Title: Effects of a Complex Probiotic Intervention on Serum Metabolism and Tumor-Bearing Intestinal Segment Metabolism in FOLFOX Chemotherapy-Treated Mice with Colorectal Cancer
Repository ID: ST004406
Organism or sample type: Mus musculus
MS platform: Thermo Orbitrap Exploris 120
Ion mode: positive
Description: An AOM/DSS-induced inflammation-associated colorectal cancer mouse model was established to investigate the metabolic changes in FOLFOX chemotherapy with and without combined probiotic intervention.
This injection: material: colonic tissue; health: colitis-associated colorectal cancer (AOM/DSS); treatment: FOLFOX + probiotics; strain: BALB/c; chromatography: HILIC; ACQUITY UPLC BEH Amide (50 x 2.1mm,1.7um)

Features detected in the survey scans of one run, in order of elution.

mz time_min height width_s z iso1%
286.114 2.96 6.5e5 3 - -
185.960 2.96 5.5e5 6 - -
329.032 2.96 4.5e5 4 - -
331.209 2.96 4.2e5 6 - -
347.193 2.96 3.1e5 4 - -
157.097 2.96 2.8e5 4 - -
323.039 2.97 2.7e6 4 - -
237.181 2.97 5.7e5 8 - -
160.901 2.99 2.0e6 3 - -
201.934 2.99 7.7e5 5 - -
278.952 3.00 3.2e6 3 1 16
183.005 3.00 2.6e6 3 - -
193.980 3.00 2.3e6 2 - -
203.175 3.00 1.9e6 3 - -
232.842 3.00 1.8e6 2 - -
294.929 3.00 1.8e6 9 - -
316.785 3.00 1.6e6 2 - -
119.118 3.00 1.4e6 3 - -
139.914 3.00 9.2e5 9 - -
274.909 3.00 5.2e5 3 - -
289.959 3.01 2.8e6 3 - -
376.929 3.01 2.5e6 7 1 21
438.033 3.01 2.0e6 2 - -
218.943 3.01 2.0e6 7 - -
485.913 3.01 1.9e6 2 - -
140.047 3.01 1.7e6 7 - -
536.010 3.01 1.6e6 2 - -
392.906 3.01 1.4e6 6 - -
193.998 3.01 1.3e6 4 - -
156.042 3.01 1.1e6 3 - -
474.906 3.01 1.1e6 5 - -
389.934 3.01 9.8e5 2 - -
279.110 3.01 7.1e5 3 - -
454.832 3.01 5.8e5 5 - -
291.957 3.01 5.5e5 3 - -
112.896 3.01 5.3e5 7 - -
356.855 3.01 4.9e5 5 - -
257.993 3.01 4.6e5 5 - -
208.013 3.01 4.6e5 5 - -
193.961 3.01 4.3e5 5 - -
